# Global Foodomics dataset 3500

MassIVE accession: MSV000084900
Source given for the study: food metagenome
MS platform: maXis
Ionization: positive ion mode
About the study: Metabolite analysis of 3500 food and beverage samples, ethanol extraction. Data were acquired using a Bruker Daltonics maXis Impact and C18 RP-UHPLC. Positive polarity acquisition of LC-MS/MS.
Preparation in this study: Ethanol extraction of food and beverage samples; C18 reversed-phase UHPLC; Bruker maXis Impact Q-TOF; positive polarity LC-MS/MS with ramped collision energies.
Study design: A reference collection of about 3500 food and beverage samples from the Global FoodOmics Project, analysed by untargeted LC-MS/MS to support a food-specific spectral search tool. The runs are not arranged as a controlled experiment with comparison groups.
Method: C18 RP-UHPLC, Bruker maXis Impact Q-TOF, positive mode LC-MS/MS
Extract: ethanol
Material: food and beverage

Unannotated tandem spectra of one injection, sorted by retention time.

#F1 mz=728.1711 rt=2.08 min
163.039 / 42, 164.042 / 4, 215.052 / 3, 355.103 / 6, 374.077 / 8, 377.085 / 100, 378.088 / 11, 585.114 / 4

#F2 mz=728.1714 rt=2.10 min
163.039 / 40, 164.043 / 5, 215.052 / 2, 355.103 / 7, 374.077 / 6, 377.085 / 100, 378.088 / 12, 429.072 / 2, 585.112 / 4

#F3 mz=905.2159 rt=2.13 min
163.039 / 100, 164.041 / 10, 374.078 / 72, 375.080 / 9, 377.086 / 3, 383.080 / 5, 405.072 / 4, 411.066 / 6, 429.072 / 6, 551.123 / 56, 551.627 / 39, 552.125 / 13, 553.137 / 4, 567.100 / 6, 585.110 / 18, 586.116 / 4, 591.109 / 3, 603.120 / 3, 747.143 / 29, 748.151 / 12, 749.147 / 4, 751.139 / 3

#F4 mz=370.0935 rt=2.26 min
89.039 / 2, 117.031 / 4, 135.043 / 14, 145.028 / 11, 161.012 / 2, 163.040 / 100, 164.038 / 6, 219.018 / 3, 237.020 / 3, 255.021 / 3, 273.029 / 5

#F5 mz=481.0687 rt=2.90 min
147.041 / 6, 179.023 / 5, 201.006 / 7, 219.016 / 6, 221.014 / 16, 237.029 / 14, 239.023 / 12, 257.033 / 22, 325.068 / 6, 335.047 / 6, 365.055 / 100, 366.054 / 19, 383.064 / 30

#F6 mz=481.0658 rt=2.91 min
143.003 / 5, 185.078 / 5, 201.007 / 6, 203.000 / 5, 219.021 / 6, 221.009 / 11, 237.027 / 16, 239.023 / 15, 257.033 / 25, 300.032 / 5, 335.049 / 8, 365.055 / 100, 366.060 / 20, 367.055 / 4, 383.066 / 35, 384.068 / 9, 481.063 / 4

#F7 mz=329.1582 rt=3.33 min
98.975 / 5, 133.028 / 4, 147.045 / 10, 149.061 / 12, 162.067 / 5, 253.031 / 4, 259.085 / 5, 261.030 / 4, 327.178 / 4, 329.157 / 100

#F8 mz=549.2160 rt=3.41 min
185.042 / 3, 223.094 / 95, 224.097 / 11, 307.118 / 2, 385.148 / 95, 386.152 / 17, 387.164 / 100, 388.167 / 21, 389.165 / 6, 547.198 / 25, 549.215 / 21

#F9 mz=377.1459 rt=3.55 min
109.100 / 5, 124.048 / 5, 147.044 / 20, 148.046 / 8, 152.048 / 6, 164.938 / 7, 167.073 / 6, 177.006 / 7, 182.951 / 6, 185.081 / 9, 195.065 / 100, 196.070 / 11, 259.051 / 5

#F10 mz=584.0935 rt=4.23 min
127.038 / 4, 227.054 / 5, 271.043 / 12, 317.067 / 100, 318.069 / 18, 338.041 / 20, 339.049 / 27, 340.051 / 3, 373.026 / 6, 391.035 / 19, 392.035 / 4, 409.045 / 40, 410.050 / 6, 433.043 / 4, 501.100 / 8, 517.066 / 17, 518.072 / 6, 535.076 / 15, 536.081 / 4, 541.066 / 5, 543.111 / 20, 544.117 / 4

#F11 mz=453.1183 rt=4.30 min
121.102 / 3, 123.043 / 9, 133.099 / 4, 137.021 / 13, 147.044 / 9, 163.039 / 8, 165.022 / 2, 165.054 / 10, 189.093 / 6, 191.034 / 100, 191.142 / 7, 192.038 / 8, 221.046 / 6, 249.185 / 4, 259.059 / 14, 273.071 / 2, 291.158 / 4, 293.169 / 21, 301.073 / 14, 343.083 / 8, 344.084 / 3, 411.110 / 4

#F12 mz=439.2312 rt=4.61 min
107.087 / 5, 437.214 / 8, 439.230 / 100

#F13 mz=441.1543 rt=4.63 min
151.076 / 17, 203.052 / 24, 439.227 / 100, 441.155 / 17

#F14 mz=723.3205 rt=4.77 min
147.045 / 13, 166.086 / 10, 204.067 / 4, 303.130 / 4, 325.120 / 5, 326.129 / 3, 341.115 / 4, 353.116 / 5, 368.139 / 3, 369.149 / 3, 381.145 / 5, 474.170 / 8, 488.185 / 4, 506.192 / 6, 534.224 / 100, 535.228 / 27, 536.230 / 9, 566.251 / 86, 567.253 / 34, 568.252 / 10, 627.245 / 13, 628.253 / 6

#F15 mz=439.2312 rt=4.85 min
125.096 / 5, 171.138 / 7, 275.163 / 25, 439.231 / 100

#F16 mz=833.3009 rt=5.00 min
167.071 / 3, 175.038 / 8, 205.047 / 10, 207.067 / 7, 415.143 / 5, 417.146 / 3, 429.152 / 8, 453.151 / 7, 636.221 / 3, 637.239 / 3, 831.280 / 21, 833.298 / 100

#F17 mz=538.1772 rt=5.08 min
123.044 / 5, 137.059 / 8, 150.070 / 6, 165.056 / 6, 167.073 / 7, 180.074 / 6, 191.071 / 6, 281.210 / 100, 282.212 / 17, 285.112 / 6, 357.134 / 7, 400.117 / 7, 415.122 / 5, 417.114 / 5, 466.145 / 20, 471.135 / 5, 475.151 / 12, 484.160 / 19, 484.661 / 9, 485.160 / 9

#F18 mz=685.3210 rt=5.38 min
86.096 / 3, 146.060 / 30, 147.043 / 100, 148.048 / 9, 218.118 / 15, 219.121 / 3, 231.149 / 6, 246.113 / 26, 247.117 / 5, 259.143 / 15, 275.137 / 7, 276.146 / 4, 321.146 / 3, 391.166 / 3, 412.227 / 2, 440.219 / 10, 441.220 / 2, 468.212 / 2, 643.382 / 3

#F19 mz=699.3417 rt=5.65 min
133.065 / 3, 146.061 / 27, 147.045 / 100, 148.048 / 13, 182.078 / 4, 231.154 / 9, 232.135 / 13, 236.108 / 3, 259.145 / 18, 260.129 / 21, 261.135 / 4, 265.088 / 3, 275.143 / 12, 282.117 / 5, 299.138 / 3, 321.141 / 9, 383.192 / 3, 405.181 / 3, 412.227 / 5, 440.219 / 13, 441.220 / 5, 468.211 / 4

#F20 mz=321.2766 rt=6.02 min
127.073 / 6, 139.072 / 5, 209.151 / 100, 210.156 / 14, 321.278 / 11

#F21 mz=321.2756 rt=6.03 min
127.072 / 14, 139.074 / 9, 209.151 / 100, 210.153 / 14, 321.278 / 10

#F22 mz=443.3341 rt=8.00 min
80.946 / 5, 443.335 / 100

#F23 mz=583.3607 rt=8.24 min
419.314 / 56, 420.315 / 17, 455.233 / 4, 583.361 / 100

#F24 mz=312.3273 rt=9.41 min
88.076 / 11, 312.326 / 100

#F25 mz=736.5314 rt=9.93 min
117.092 / 1, 439.375 / 1, 482.310 / 1, 521.452 / 1, 589.452 / 1, 595.474 / 1, 597.489 / 1, 736.534 / 100

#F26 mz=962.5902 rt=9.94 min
335.262 / 1, 337.268 / 2, 338.275 / 2, 681.347 / 5, 682.347 / 2, 683.359 / 7, 684.366 / 2, 736.533 / 2, 799.529 / 2, 962.589 / 100

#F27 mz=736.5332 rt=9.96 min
439.381 / 1, 482.312 / 1, 736.534 / 100

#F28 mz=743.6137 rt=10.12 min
109.101 / 3, 121.100 / 4, 133.101 / 3, 184.073 / 30, 261.223 / 4, 263.238 / 4, 267.268 / 5, 304.265 / 6, 308.294 / 13, 310.303 / 3, 335.254 / 4, 341.307 / 4, 461.362 / 3, 521.457 / 3, 597.484 / 3, 598.493 / 11, 599.493 / 30, 600.499 / 8, 601.519 / 100, 602.523 / 47, 603.532 / 11, 743.617 / 43

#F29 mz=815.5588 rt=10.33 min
117.091 / 3, 157.103 / 3, 184.074 / 5, 215.143 / 1, 389.255 / 2, 447.290 / 3, 505.323 / 4, 533.276 / 2, 535.284 / 2, 563.386 / 2, 621.416 / 3, 679.472 / 2, 688.626 / 3, 689.637 / 2, 737.500 / 2, 795.556 / 2, 813.512 / 15, 815.560 / 100

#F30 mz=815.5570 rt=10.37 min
175.134 / 2, 184.075 / 6, 186.124 / 2, 215.144 / 3, 284.814 / 3, 331.213 / 3, 445.268 / 2, 447.301 / 5, 505.341 / 4, 564.380 / 4, 621.421 / 5, 687.631 / 4, 688.630 / 3, 737.492 / 2, 738.519 / 2, 795.537 / 2, 815.560 / 100

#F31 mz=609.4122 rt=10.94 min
203.054 / 10, 205.070 / 8, 280.264 / 5, 467.315 / 5, 609.412 / 100

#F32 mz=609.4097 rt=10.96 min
117.091 / 4, 203.054 / 5, 205.070 / 6, 331.215 / 4, 389.254 / 5, 409.269 / 5, 447.283 / 4, 505.326 / 5, 563.370 / 4, 609.410 / 100

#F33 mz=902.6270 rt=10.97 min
115.077 / 3, 117.092 / 2, 157.120 / 3, 175.135 / 4, 389.250 / 3, 447.287 / 2, 505.335 / 5, 563.379 / 4, 621.418 / 6, 679.447 / 3, 737.500 / 6, 738.504 / 4, 795.538 / 4, 902.623 / 100

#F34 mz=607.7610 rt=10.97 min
203.046 / 100, 351.220 / 66, 447.288 / 78, 563.379 / 70, 604.733 / 92, 605.418 / 91

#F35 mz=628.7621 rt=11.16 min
365.104 / 3, 409.764 / 4, 447.297 / 4, 496.327 / 4, 563.387 / 6, 621.418 / 6, 628.759 / 100

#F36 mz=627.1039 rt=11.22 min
155.076 / 17, 175.132 / 20, 273.191 / 17, 331.206 / 20, 371.245 / 25, 389.247 / 19, 400.259 / 22, 409.764 / 23, 438.288 / 19, 447.296 / 68, 467.299 / 20, 496.333 / 19, 505.344 / 22, 563.381 / 27, 564.382 / 18, 621.417 / 22, 624.032 / 100, 624.080 / 44, 624.446 / 20, 624.651 / 25

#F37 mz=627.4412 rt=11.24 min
157.104 / 31, 215.146 / 34, 389.255 / 29, 409.267 / 66, 409.769 / 54, 467.314 / 40, 505.334 / 31, 563.388 / 36, 621.416 / 31, 624.028 / 64, 624.087 / 41, 624.168 / 35, 624.426 / 100, 624.754 / 44, 625.090 / 45, 625.401 / 48, 625.907 / 35

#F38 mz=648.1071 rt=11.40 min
342.219 / 4, 389.256 / 4, 409.273 / 6, 447.290 / 6, 467.305 / 4, 467.808 / 6, 505.336 / 5, 563.377 / 3, 621.417 / 5, 648.105 / 100

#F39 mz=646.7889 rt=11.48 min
117.088 / 78, 175.132 / 48, 197.115 / 43, 313.203 / 57, 331.207 / 50, 351.224 / 39, 389.249 / 89, 409.771 / 47, 438.285 / 45, 447.290 / 75, 467.306 / 43, 467.809 / 40, 481.310 / 46, 496.841 / 38, 505.344 / 54, 510.329 / 40, 545.376 / 39, 621.414 / 94, 622.417 / 46, 632.082 / 75, 643.437 / 100, 643.756 / 82

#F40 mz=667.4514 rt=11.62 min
447.294 / 5, 563.386 / 5, 667.449 / 100

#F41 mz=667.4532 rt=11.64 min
371.239 / 4, 389.254 / 3, 409.267 / 5, 438.297 / 4, 621.420 / 5, 651.769 / 5, 667.449 / 100

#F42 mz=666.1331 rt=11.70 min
175.132 / 56, 365.223 / 78, 371.239 / 60, 380.247 / 100, 389.252 / 83, 409.264 / 55, 417.247 / 53, 438.785 / 61, 447.293 / 82, 448.302 / 59, 467.311 / 53, 475.289 / 58, 487.327 / 53, 496.330 / 81, 510.326 / 71, 525.353 / 83, 563.366 / 53, 621.420 / 58, 649.414 / 73, 651.772 / 91, 652.105 / 53, 663.449 / 54

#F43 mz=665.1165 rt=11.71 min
87.043 / 74, 136.061 / 47, 423.270 / 59, 438.277 / 57, 447.289 / 100, 467.307 / 46, 467.812 / 45, 481.803 / 50, 487.326 / 53, 496.333 / 48, 505.324 / 66, 510.330 / 45, 510.829 / 48, 563.378 / 47, 621.416 / 66, 622.416 / 44, 649.417 / 51, 651.442 / 46, 651.762 / 54, 652.112 / 61, 662.782 / 69, 663.449 / 55

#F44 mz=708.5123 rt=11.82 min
203.054 / 5, 439.208 / 12, 495.266 / 76, 496.273 / 17, 497.278 / 5, 551.329 / 80, 552.331 / 36, 553.336 / 7, 607.271 / 4, 607.391 / 100, 608.393 / 53, 609.405 / 6, 663.453 / 85, 664.457 / 45, 665.459 / 5, 708.518 / 6

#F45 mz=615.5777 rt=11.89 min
615.582 / 100

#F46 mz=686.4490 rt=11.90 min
394.244 / 2, 417.248 / 2, 423.265 / 5, 452.780 / 3, 481.304 / 3, 481.804 / 2, 510.828 / 3, 533.328 / 3, 539.347 / 3, 539.859 / 4, 591.373 / 3, 597.382 / 2, 649.420 / 2, 670.782 / 2, 671.117 / 3, 683.437 / 4, 686.451 / 100

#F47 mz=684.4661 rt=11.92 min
365.104 / 50, 423.264 / 48, 423.762 / 55, 438.283 / 100, 438.790 / 52, 452.284 / 48, 452.781 / 50, 481.300 / 69, 510.328 / 66, 533.332 / 61, 591.368 / 50, 671.118 / 71, 682.803 / 63

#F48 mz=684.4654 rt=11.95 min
87.045 / 82, 365.101 / 58, 380.241 / 60, 394.255 / 65, 417.250 / 82, 423.267 / 66, 452.267 / 48, 481.305 / 66, 533.326 / 51, 563.383 / 55, 670.788 / 100, 671.130 / 48, 671.448 / 53, 679.464 / 48

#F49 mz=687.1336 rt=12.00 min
186.125 / 3, 371.237 / 2, 380.244 / 3, 409.274 / 2, 438.291 / 6, 438.790 / 4, 447.298 / 5, 467.305 / 4, 467.807 / 2, 496.328 / 3, 510.315 / 2, 525.340 / 3, 539.351 / 4, 559.510 / 3, 563.377 / 4, 621.417 / 3, 622.426 / 2, 671.119 / 3, 679.452 / 4, 684.434 / 2, 685.436 / 18, 687.135 / 100

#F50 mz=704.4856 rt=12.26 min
203.050 / 52, 365.102 / 100, 389.257 / 48, 447.292 / 93, 475.286 / 50, 690.462 / 58

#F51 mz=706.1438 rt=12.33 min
175.134 / 3, 203.056 / 3, 226.952 / 3, 313.197 / 3, 380.247 / 4, 409.269 / 6, 438.292 / 5, 447.284 / 4, 467.307 / 4, 496.331 / 3, 613.417 / 3, 679.466 / 5, 704.515 / 3, 706.149 / 100

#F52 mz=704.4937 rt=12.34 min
99.080 / 84, 158.962 / 58, 438.293 / 64, 447.285 / 65, 467.814 / 55, 496.326 / 100, 525.350 / 73, 554.357 / 55, 621.420 / 96, 679.464 / 78, 702.136 / 55, 704.501 / 75

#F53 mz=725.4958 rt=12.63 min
148.995 / 10, 158.970 / 6, 575.522 / 8, 597.480 / 15, 599.494 / 7, 679.469 / 6, 685.430 / 18, 686.421 / 7, 723.490 / 14, 725.497 / 100

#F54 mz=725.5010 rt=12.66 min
117.090 / 11, 148.996 / 18, 438.785 / 6, 597.489 / 8, 685.433 / 13, 722.483 / 6, 723.488 / 8, 725.495 / 100
